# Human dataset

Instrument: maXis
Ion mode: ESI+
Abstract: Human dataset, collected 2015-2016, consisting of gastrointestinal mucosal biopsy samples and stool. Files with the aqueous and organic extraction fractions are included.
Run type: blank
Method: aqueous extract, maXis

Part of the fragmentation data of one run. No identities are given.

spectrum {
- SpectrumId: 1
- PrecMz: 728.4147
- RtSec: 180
n	m/z	Relative intensity
1	728.4133	100
2	726.4188	10
3	725.3917	7
4	686.3549	11
5	685.3552	30
6	417.1888	7
7	330.6910	6
8	232.1057	6
9	199.1808	8
10	177.0881	6
11	141.1461	11
12	133.0698	18
13	117.0758	7
14	103.0629	7
}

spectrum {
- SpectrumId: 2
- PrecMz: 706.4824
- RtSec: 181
n	m/z	Relative intensity
1	706.4833	100
2	704.5305	28
3	703.5288	41
4	607.3897	5
5	551.3217	3
6	495.2619	4
7	273.2339	3
8	264.1964	4
9	257.2494	6
10	236.1663	3
11	199.2035	3
12	177.1121	3
13	141.1640	5
14	133.0876	4
}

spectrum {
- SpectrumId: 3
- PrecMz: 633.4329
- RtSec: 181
n	m/z	Relative intensity
1	633.4344	100
2	631.4715	10
3	631.1530	4
4	630.7518	4
5	630.0760	5
6	621.4101	6
7	559.3781	4
8	430.2819	4
9	345.1848	4
10	257.1881	4
11	199.2043	4
12	199.0918	4
13	177.1094	9
14	144.0749	7
}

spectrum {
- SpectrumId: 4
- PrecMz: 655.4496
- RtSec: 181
n	m/z	Relative intensity
1	655.4500	100
2	653.7657	9
3	653.5540	6
4	653.4567	8
5	652.7782	6
6	635.7558	4
7	635.0835	5
8	487.2982	4
9	400.3145	4
10	177.1120	6
11	144.0764	4
12	133.0840	8
13	124.0784	4
14	117.0913	7
}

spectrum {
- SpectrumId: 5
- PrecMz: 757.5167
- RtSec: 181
n	m/z	Relative intensity
1	757.5176	100
2	755.5317	5
3	754.8234	5
4	735.5052	4
5	712.1370	5
6	703.1236	4
7	331.2094	4
8	315.2336	4
9	228.1734	4
10	177.1078	8
11	144.0759	4
12	141.1612	7
13	133.0860	9
14	117.0889	5
}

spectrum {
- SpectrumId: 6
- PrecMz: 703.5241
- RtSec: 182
n	m/z	Relative intensity
1	703.5267	100
2	701.7925	15
3	701.4756	22
4	700.4749	17
5	699.9736	14
6	683.7735	13
7	633.4335	10
8	621.4145	11
9	417.2420	11
10	264.1974	10
11	235.1766	11
12	177.1098	12
13	141.1619	16
14	133.0873	16
}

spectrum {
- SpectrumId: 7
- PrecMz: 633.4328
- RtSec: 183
n	m/z	Relative intensity
1	633.4346	100
2	631.4767	5
3	630.7527	3
4	630.0701	4
5	621.4197	4
6	287.2003	3
7	239.1434	3
8	235.1792	3
9	199.0928	3
10	196.0839	3
11	177.1106	5
12	175.1306	3
13	141.1635	3
14	117.0901	4
}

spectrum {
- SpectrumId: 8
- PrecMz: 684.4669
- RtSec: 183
n	m/z	Relative intensity
1	684.4667	100
2	682.7901	7
3	682.4766	10
4	682.1257	13
5	681.4702	3
6	679.4523	4
7	375.2325	3
8	213.1665	3
9	199.2042	4
10	146.0975	3
11	141.1630	3
12	133.0835	3
13	124.0798	4
14	117.0896	5
}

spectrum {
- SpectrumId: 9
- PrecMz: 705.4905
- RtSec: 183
n	m/z	Relative intensity
1	705.4905	100
2	703.7957	9
3	703.5269	24
4	703.4635	14
5	703.1226	21
6	702.7930	14
7	702.4627	5
8	683.7730	5
9	607.3825	5
10	551.3258	5
11	191.1256	7
12	177.1099	9
13	133.0842	8
14	117.0899	6
}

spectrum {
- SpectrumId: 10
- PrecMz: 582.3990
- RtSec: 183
n	m/z	Relative intensity
1	582.4009	100
2	580.7164	12
3	580.5104	5
4	580.3938	15
5	579.4932	6
6	347.2035	4
7	329.1911	4
8	289.0966	5
9	270.8361	5
10	248.0515	5
11	161.1187	4
12	141.1626	5
13	133.0876	5
14	117.0899	4
}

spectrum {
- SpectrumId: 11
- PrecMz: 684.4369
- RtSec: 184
n	m/z	Relative intensity
1	684.4384	100
2	682.7628	7
3	682.4290	10
4	682.0925	4
5	639.3794	4
6	621.3900	3
7	389.2335	3
8	249.1565	3
9	235.1399	3
10	199.0821	3
11	177.1039	4
12	175.1229	4
13	133.0799	3
14	117.0836	4
}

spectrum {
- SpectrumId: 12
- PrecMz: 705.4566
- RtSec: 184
n	m/z	Relative intensity
1	705.4586	100
2	703.7646	13
3	703.4978	26
4	703.4280	32
5	703.0964	30
6	702.7549	26
7	663.4157	4
8	249.0495	4
9	219.1500	4
10	199.0811	5
11	177.1052	7
12	151.0742	4
13	133.0786	9
14	117.0845	9
}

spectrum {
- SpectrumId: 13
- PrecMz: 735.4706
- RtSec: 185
n	m/z	Relative intensity
1	735.4711	100
2	733.8559	3
3	733.4862	8
4	733.1162	8
5	732.7812	14
6	732.4442	12
7	732.1088	13
8	688.0740	5
9	286.2018	3
10	257.2301	5
11	215.1878	3
12	199.1944	3
13	141.1546	4
14	133.0797	5
}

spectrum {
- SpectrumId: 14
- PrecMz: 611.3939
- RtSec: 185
n	m/z	Relative intensity
1	611.3939	100
2	609.7146	11
3	609.3791	22
4	609.3339	3
5	305.0730	3
6	291.0680	3
7	279.1836	4
8	247.0319	3
9	243.1626	3
10	228.1156	4
11	215.1877	3
12	141.1528	3
13	139.0241	4
14	133.0807	3
}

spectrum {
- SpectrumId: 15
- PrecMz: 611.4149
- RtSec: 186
n	m/z	Relative intensity
1	611.4164	100
2	609.7343	11
3	609.4063	14
4	597.3292	3
5	590.7160	3
6	547.3524	2
7	249.0397	2
8	199.2013	3
9	199.0982	2
10	191.0199	3
11	177.1090	3
12	133.0834	4
13	124.0856	2
14	117.0875	3
}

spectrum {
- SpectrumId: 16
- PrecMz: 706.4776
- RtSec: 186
n	m/z	Relative intensity
1	706.4778	100
2	704.7953	4
3	704.5258	16
4	703.7850	12
5	703.5249	17
6	703.4576	17
7	703.1201	19
8	702.7845	11
9	684.1185	4
10	415.2594	4
11	177.1115	6
12	175.1304	7
13	141.1617	7
14	133.0847	4
}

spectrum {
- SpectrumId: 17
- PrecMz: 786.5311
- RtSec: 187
n	m/z	Relative intensity
1	786.5282	100
2	784.8527	7
3	732.4750	4
4	731.8049	4
5	401.2358	6
6	375.2244	3
7	329.1862	5
8	242.1806	5
9	199.0874	4
10	185.1837	7
11	175.1306	7
12	124.0859	5
13	117.0890	5
14	115.0753	5
}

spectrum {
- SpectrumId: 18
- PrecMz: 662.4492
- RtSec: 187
n	m/z	Relative intensity
1	662.4501	100
2	660.4981	4
3	660.0915	3
4	659.4959	7
5	659.4377	4
6	640.0830	4
7	639.7545	4
8	552.3156	3
9	495.2665	4
10	177.1115	5
11	168.1026	3
12	144.0742	3
13	141.1609	3
14	117.0874	3
}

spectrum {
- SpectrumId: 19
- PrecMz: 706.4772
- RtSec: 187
n	m/z	Relative intensity
1	706.4784	100
2	704.5237	12
3	704.1202	8
4	703.7983	9
5	703.5220	29
6	703.4532	24
7	703.1205	11
8	702.7877	15
9	664.4438	4
10	658.7661	4
11	658.4272	4
12	331.2041	4
13	175.1297	5
14	133.0821	4
}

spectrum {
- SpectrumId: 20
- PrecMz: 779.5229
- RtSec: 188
n	m/z	Relative intensity
1	779.5225	100
2	777.5539	7
3	713.9858	4
4	713.4926	6
5	345.2157	4
6	301.7179	5
7	301.2116	5
8	279.7089	5
9	257.2431	6
10	247.0460	6
11	199.0912	5
12	141.1612	5
13	133.0822	5
14	117.0896	7
}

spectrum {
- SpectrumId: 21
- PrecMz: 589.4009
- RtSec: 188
n	m/z	Relative intensity
1	589.4025	100
2	587.4397	17
3	563.3651	6
4	558.0096	6
5	526.2869	6
6	437.7745	6
7	423.1712	5
8	403.2256	6
9	205.1411	5
10	196.1227	5
11	195.1195	8
12	185.1540	6
13	133.0852	14
14	117.0890	8
}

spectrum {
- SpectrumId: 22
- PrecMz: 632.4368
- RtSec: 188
n	m/z	Relative intensity
1	632.4391	100
2	630.0804	6
3	629.7395	8
4	629.4504	6
5	621.4124	6
6	431.2585	6
7	243.2263	8
8	235.1746	5
9	199.0905	5
10	188.0964	6
11	177.1071	7
12	141.1636	6
13	133.0825	9
14	117.0886	7
}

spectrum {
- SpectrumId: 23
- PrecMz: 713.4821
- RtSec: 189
n	m/z	Relative intensity
1	713.4824	100
2	711.4958	8
3	688.7718	3
4	688.4368	4
5	489.3242	3
6	445.2666	4
7	352.2381	3
8	250.1814	4
9	221.1557	4
10	191.1223	5
11	177.1070	6
12	141.1623	4
13	117.0883	7
14	112.1196	3
}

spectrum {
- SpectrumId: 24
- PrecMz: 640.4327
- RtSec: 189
n	m/z	Relative intensity
1	640.4354	100
2	638.8137	6
3	638.7463	5
4	638.4240	10
5	637.4041	6
6	621.4202	7
7	346.2130	5
8	311.2906	10
9	283.2619	6
10	257.1924	6
11	185.1850	5
12	177.1064	12
13	145.0483	6
14	133.0836	9
}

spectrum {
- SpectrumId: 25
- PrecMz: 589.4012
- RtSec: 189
n	m/z	Relative intensity
1	589.4021	100
2	587.5152	4
3	565.3856	4
4	564.3763	6
5	389.2557	5
6	241.1389	4
7	221.1318	4
8	213.1033	4
9	209.0253	4
10	191.0093	4
11	185.1506	4
12	177.1105	5
13	134.0881	4
14	133.0864	4
}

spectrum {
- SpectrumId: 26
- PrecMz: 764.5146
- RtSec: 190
n	m/z	Relative intensity
1	764.5148	100
2	762.5709	6
3	762.1455	5
4	761.5638	11
5	761.4651	4
6	722.1346	5
7	707.1351	5
8	445.2715	4
9	401.2516	3
10	315.2886	4
11	259.2261	4
12	215.1982	7
13	175.1298	4
14	166.0836	4
}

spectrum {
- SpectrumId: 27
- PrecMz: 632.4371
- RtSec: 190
n	m/z	Relative intensity
1	632.4382	100
2	630.4893	12
3	630.0793	10
4	629.4819	9
5	629.4280	11
6	628.8948	10
7	616.8942	9
8	610.3961	10
9	387.2256	8
10	329.1884	8
11	257.1860	7
12	177.1098	8
13	133.0851	8
14	117.0895	7
}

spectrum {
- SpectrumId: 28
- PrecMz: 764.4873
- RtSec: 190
n	m/z	Relative intensity
1	764.4897	100
2	762.5381	13
3	762.0001	4
4	761.5366	10
5	722.1101	4
6	717.4524	4
7	563.3041	4
8	373.1891	4
9	268.1716	4
10	257.2324	5
11	215.1915	6
12	214.1443	5
13	177.1062	5
14	117.0851	5
}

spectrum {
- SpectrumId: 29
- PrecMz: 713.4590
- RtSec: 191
n	m/z	Relative intensity
1	713.4587	100
2	711.4698	14
3	415.2496	6
4	317.1779	5
5	257.2332	5
6	250.1668	5
7	247.0424	5
8	215.1889	8
9	199.0837	5
10	177.1029	12
11	171.1646	4
12	141.1554	5
13	133.0777	9
14	103.0703	4
}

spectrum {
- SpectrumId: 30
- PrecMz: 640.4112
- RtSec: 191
n	m/z	Relative intensity
1	640.4133	100
2	638.5097	4
3	638.3972	4
4	637.3900	3
5	331.2036	4
6	311.2740	4
7	283.2505	3
8	199.1979	4
9	188.9973	4
10	177.1049	5
11	169.0734	4
12	161.1074	3
13	153.0901	4
14	117.0839	5
}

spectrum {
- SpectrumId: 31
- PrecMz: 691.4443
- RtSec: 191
n	m/z	Relative intensity
1	691.4453	100
2	689.4567	8
3	689.0845	12
4	688.7568	14
5	688.5671	6
6	688.4207	20
7	688.0829	8
8	456.3167	5
9	249.0446	4
10	199.1975	5
11	177.1012	7
12	133.0817	9
13	123.1176	4
14	117.0850	5
}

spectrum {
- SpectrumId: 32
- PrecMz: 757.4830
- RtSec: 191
n	m/z	Relative intensity
1	757.4828	100
2	755.7943	7
3	755.4827	6
4	737.4822	5
5	737.1355	5
6	716.7581	5
7	359.1965	4
8	345.2031	5
9	199.1990	4
10	199.0854	5
11	177.1034	5
12	175.1230	4
13	146.0865	5
14	141.1560	6
}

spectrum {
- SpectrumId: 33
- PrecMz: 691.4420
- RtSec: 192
n	m/z	Relative intensity
1	691.4443	100
2	689.4617	4
3	688.7522	12
4	688.4136	8
5	688.0910	8
6	648.7405	4
7	257.2338	3
8	249.0466	3
9	243.2148	3
10	197.0616	4
11	177.1036	9
12	151.0785	5
13	133.0793	4
14	117.0820	6
}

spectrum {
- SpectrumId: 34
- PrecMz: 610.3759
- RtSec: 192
n	m/z	Relative intensity
1	610.3813	100
2	590.3455	14
3	433.2237	17
4	329.1727	14
5	301.6985	15
6	301.2023	16
7	243.1714	19
8	240.1402	15
9	233.1604	16
10	191.1165	15
11	177.1024	36
12	168.1038	22
13	133.0806	22
14	117.0863	19
}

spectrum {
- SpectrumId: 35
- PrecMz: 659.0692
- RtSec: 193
n	m/z	Relative intensity
1	659.0662	100
2	657.4883	12
3	657.4242	11
4	634.7122	12
5	634.3990	16
6	447.2299	16
7	387.2176	22
8	257.1796	14
9	207.0106	11
10	177.1045	17
11	147.0941	11
12	144.0703	12
13	133.0767	21
14	124.0735	12
}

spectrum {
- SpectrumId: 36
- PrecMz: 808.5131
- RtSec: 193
n	m/z	Relative intensity
1	808.5157	100
2	806.5532	11
3	805.5615	20
4	317.1787	10
5	309.2029	9
6	272.1820	8
7	250.1671	8
8	243.2149	8
9	243.1653	8
10	227.1135	8
11	199.1939	7
12	141.1552	12
13	133.0768	11
14	117.0849	9
}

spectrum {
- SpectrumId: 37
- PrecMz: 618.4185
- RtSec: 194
n	m/z	Relative intensity
1	618.4206	76
2	558.0050	40
3	539.9963	100
4	477.9803	37
5	475.9848	25
6	455.9776	23
7	415.9649	13
8	413.9706	18
9	393.9622	21
10	351.9513	11
11	333.9421	9
12	290.9194	10
13	289.9391	15
14	133.0804	8
}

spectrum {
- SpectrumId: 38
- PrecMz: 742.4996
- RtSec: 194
n	m/z	Relative intensity
1	742.5007	100
2	740.8099	7
3	740.5026	8
4	722.4490	9
5	685.4551	6
6	457.3036	7
7	405.2478	5
8	309.1013	7
9	233.1693	10
10	199.2067	6
11	184.7814	6
12	177.1123	9
13	133.0827	8
14	117.0889	8
}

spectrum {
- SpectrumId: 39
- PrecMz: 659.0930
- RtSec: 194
n	m/z	Relative intensity
1	659.0901	100
2	657.4218	27
3	621.4088	19
4	375.2323	22
5	331.2030	22
6	329.1882	19
7	317.1853	22
8	315.2805	23
9	257.2429	19
10	250.1736	28
11	199.1999	24
12	177.1093	35
13	144.0774	23
14	102.0650	22
}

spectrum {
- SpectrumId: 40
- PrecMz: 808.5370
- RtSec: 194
n	m/z	Relative intensity
1	808.5410	100
2	806.5962	9
3	805.5812	17
4	786.1633	7
5	737.5065	8
6	375.2237	7
7	323.2240	8
8	287.2517	8
9	279.1969	9
10	272.1935	9
11	235.1747	9
12	177.1134	7
13	161.1154	10
14	144.0780	15
}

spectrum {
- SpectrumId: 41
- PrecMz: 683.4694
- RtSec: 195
n	m/z	Relative intensity
1	683.4653	100
2	677.6418	9
3	663.4167	9
4	431.2563	14
5	391.2106	11
6	347.3517	10
7	331.2022	11
8	317.1844	12
9	199.0897	11
10	188.1032	10
11	177.1107	11
12	158.0882	11
13	141.1608	18
14	133.0844	20
}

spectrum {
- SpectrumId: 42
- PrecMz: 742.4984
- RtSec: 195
n	m/z	Relative intensity
1	742.4985	100
2	740.8178	14
3	740.4960	8
4	704.9377	6
5	345.2175	7
6	287.1983	7
7	279.2000	7
8	243.1702	12
9	199.1998	6
10	177.1076	8
11	147.0992	6
12	144.0752	8
13	133.0823	8
14	103.0772	6
}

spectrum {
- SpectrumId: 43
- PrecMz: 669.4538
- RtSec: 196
n	m/z	Relative intensity
1	669.4540	100
2	667.4421	8
3	644.0855	9
4	623.0211	15
5	622.0212	68
6	563.3522	8
7	539.9974	9
8	431.2452	8
9	205.1433	7
10	205.0129	8
11	177.1109	7
12	133.0792	11
13	117.0886	11
14	101.0561	8
}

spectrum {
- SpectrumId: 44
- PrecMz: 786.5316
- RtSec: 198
n	m/z	Relative intensity
1	786.5308	100
2	667.0447	7
3	644.4249	7
4	624.9453	7
5	330.2327	8
6	316.2118	8
7	272.1985	7
8	250.1794	10
9	249.1630	9
10	230.1465	7
11	199.2009	11
12	177.1121	13
13	175.1300	13
14	141.1606	15
}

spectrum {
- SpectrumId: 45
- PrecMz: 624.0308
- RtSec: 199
n	m/z	Relative intensity
1	624.0328	3
2	622.0285	100
3	558.0144	5
4	541.0090	2
5	540.0042	11
6	477.9869	6
7	475.9919	3
8	455.9845	4
9	415.9707	2
10	413.9762	2
11	393.9677	4
12	351.9564	2
13	331.9533	2
14	329.9562	1
}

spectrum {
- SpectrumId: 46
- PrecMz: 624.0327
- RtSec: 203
n	m/z	Relative intensity
1	624.0322	2
2	622.0296	100
3	558.0161	4
4	541.0087	2
5	540.0054	13
6	477.9885	6
7	475.9920	4
8	455.9857	3
9	415.9726	2
10	413.9762	2
11	393.9712	3
12	331.9552	2
13	289.9418	1
14	269.9350	1
}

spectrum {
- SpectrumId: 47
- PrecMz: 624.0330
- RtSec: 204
n	m/z	Relative intensity
1	624.0327	3
2	622.0288	100
3	558.0157	5
4	541.0077	2
5	540.0046	12
6	477.9878	6
7	475.9920	3
8	455.9869	2
9	415.9710	2
10	413.9761	2
11	393.9701	3
12	351.9582	2
13	331.9534	2
}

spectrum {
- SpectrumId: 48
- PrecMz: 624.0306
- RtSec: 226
n	m/z	Relative intensity
1	624.0316	3
2	622.0289	100
3	558.0158	4
4	541.0084	1
5	540.0054	12
6	477.9887	5
7	475.9914	4
8	455.9856	3
9	415.9718	2
10	413.9751	2
11	393.9707	3
12	351.9579	2
13	331.9525	2
14	289.9408	1
}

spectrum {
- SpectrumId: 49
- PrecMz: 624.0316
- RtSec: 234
n	m/z	Relative intensity
1	624.0311	2
2	622.0285	100
3	558.0153	4
4	541.0079	1
5	540.0051	13
6	477.9881	6
7	475.9922	4
8	455.9851	3
9	415.9713	2
10	413.9746	2
11	393.9686	3
12	351.9600	1
13	331.9512	2
14	289.9422	1
}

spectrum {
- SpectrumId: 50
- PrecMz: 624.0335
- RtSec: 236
n	m/z	Relative intensity
1	624.0334	2
2	622.0284	100
3	558.0152	3
4	541.0070	2
5	540.0045	12
6	477.9877	5
7	475.9920	3
8	455.9854	2
9	415.9697	2
10	413.9749	2
11	393.9687	3
12	351.9586	1
13	331.9529	2
14	289.9411	1
}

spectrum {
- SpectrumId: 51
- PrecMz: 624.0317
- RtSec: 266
n	m/z	Relative intensity
1	624.0307	2
2	622.0287	100
3	558.0147	4
4	541.0071	2
5	540.0041	11
6	477.9870	5
7	475.9911	3
8	455.9860	3
9	415.9702	2
10	413.9760	2
11	393.9684	3
12	331.9516	2
13	289.9418	1
}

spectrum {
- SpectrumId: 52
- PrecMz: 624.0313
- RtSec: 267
n	m/z	Relative intensity
1	624.0322	2
2	622.0284	100
3	558.0143	4
4	541.0073	2
5	540.0042	11
6	477.9875	5
7	475.9919	3
8	455.9846	3
9	415.9709	2
10	413.9748	2
11	393.9689	3
12	351.9586	1
13	331.9515	2
14	289.9419	1
}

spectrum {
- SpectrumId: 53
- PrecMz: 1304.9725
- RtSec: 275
n	m/z	Relative intensity
1	1304.9679	20
2	1077.3361	10
3	713.9572	10
4	711.9542	20
5	704.9546	12
6	703.9548	71
7	702.9623	31
8	701.9586	100
9	685.9330	13
10	683.9504	26
11	681.9576	13
12	622.0300	12
13	620.8414	10
14	393.0266	10
}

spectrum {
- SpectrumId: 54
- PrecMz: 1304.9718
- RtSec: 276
n	m/z	Relative intensity
1	1304.9713	22
2	1130.5316	8
3	1081.5746	7
4	908.8799	6
5	713.9539	14
6	711.9537	18
7	704.0662	7
8	703.9537	45
9	702.9695	22
10	701.9567	100
11	683.9480	21
12	675.3918	7
13	622.0275	9
14	330.9251	9
}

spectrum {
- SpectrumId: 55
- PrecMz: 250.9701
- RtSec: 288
n	m/z	Relative intensity
1	206.9826	10
2	204.1543	12
3	185.9248	14
4	178.9192	9
5	171.9817	10
6	167.9175	10
7	165.9256	12
8	156.8881	14
9	136.9011	9
10	133.9689	18
11	131.9714	10
12	115.9590	100
13	114.9665	11
14	113.1502	9
}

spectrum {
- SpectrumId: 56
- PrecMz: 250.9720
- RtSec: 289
n	m/z	Relative intensity
1	211.9787	8
2	203.9366	11
3	185.9248	9
4	167.9169	11
5	146.9786	7
6	134.0023	12
7	118.0009	8
8	117.9603	12
9	116.9624	9
10	115.9590	100
11	115.8622	7
12	113.9636	8
13	92.9687	7
14	81.9613	8
}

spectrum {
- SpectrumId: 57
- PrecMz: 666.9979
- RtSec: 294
n	m/z	Relative intensity
1	649.5410	2
2	624.0316	4
3	623.0303	20
4	622.0265	100
5	558.0157	3
6	540.0041	12
7	519.9930	4
8	477.9901	5
9	457.9761	2
10	454.1488	2
11	428.7461	2
12	373.9594	2
13	331.9479	2
14	250.9973	2
}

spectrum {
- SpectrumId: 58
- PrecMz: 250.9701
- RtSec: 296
n	m/z	Relative intensity
1	223.1575	12
2	215.9622	13
3	194.9635	11
4	190.9299	11
5	185.9322	11
6	184.9629	11
7	169.9272	11
8	167.9142	17
9	153.9812	13
10	140.9967	18
11	134.9751	11
12	133.9707	79
13	115.9590	100
14	114.9620	34
}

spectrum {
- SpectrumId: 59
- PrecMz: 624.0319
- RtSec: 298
n	m/z	Relative intensity
1	624.0313	2
2	622.0289	100
3	558.0150	4
4	541.0052	1
5	540.0043	11
6	477.9879	5
7	475.9915	3
8	455.9861	3
9	415.9706	1
10	413.9747	2
11	393.9687	3
12	351.9585	1
13	331.9520	2
14	289.9426	1
}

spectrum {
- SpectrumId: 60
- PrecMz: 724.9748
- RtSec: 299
n	m/z	Relative intensity
1	713.9455	19
2	711.9514	25
3	703.9579	60
4	702.9725	30
5	701.9586	100
6	686.1330	16
7	683.9448	39
8	644.0028	17
9	622.0197	47
10	619.9387	17
11	582.0128	24
12	541.6741	19
13	539.9961	20
14	527.2129	16
}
